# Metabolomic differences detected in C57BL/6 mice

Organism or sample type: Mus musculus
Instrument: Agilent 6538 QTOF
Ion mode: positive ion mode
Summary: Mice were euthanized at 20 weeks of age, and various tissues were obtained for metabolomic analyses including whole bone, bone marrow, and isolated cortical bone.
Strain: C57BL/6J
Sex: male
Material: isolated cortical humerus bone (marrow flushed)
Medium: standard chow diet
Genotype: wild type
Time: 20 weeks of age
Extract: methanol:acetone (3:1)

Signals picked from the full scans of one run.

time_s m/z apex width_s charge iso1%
213 666.507 3.7e3 11 - -
213 478.610 3.7e3 14 - -
213 232.149 3.7e3 8 - -
213 828.352 3.6e3 10 - -
213 406.677 3.6e3 11 - -
213 548.598 3.5e3 16 - -
213 796.405 3.4e3 11 - -
213 844.327 3.4e3 14 - -
213 738.446 3.4e3 14 - -
213 740.441 3.2e3 16 - -
213 538.568 3.2e3 15 - -
213 488.644 3.1e3 16 - -
213 480.605 3.1e3 16 - -
213 682.485 3.1e3 15 - -
213 608.549 3.1e3 14 - -
213 624.524 3.0e3 10 - -
213 620.532 3.0e3 16 - -
213 106.062 3.0e3 10 - -
213 858.348 2.9e3 12 - -
213 842.379 2.9e3 8 - -
213 854.359 2.8e3 16 - -
213 672.455 2.8e3 7 - -
213 742.439 2.5e3 7 - -
213 550.595 2.5e3 15 - -
213 504.617 2.4e3 22 - -
213 778.429 2.2e3 10 - -
213 1132.168 2.1e3 5 - -
213 726.464 2.0e3 14 - -
213 1074.208 1.9e3 10 - -
213 992.239 1.8e3 10 - -
213 298.791 1.8e3 29 - -
213 1134.162 1.6e3 15 - -
213 1204.105 1.6e3 5 - -
214 420.654 7.2e3 14 - -
214 286.765 5.8e3 15 - -
214 422.653 4.5e3 15 - -
214 848.325 4.1e3 12 - -
214 856.356 3.7e3 14 - -
214 788.368 3.4e3 14 - -
214 888.306 3.4e3 16 - -
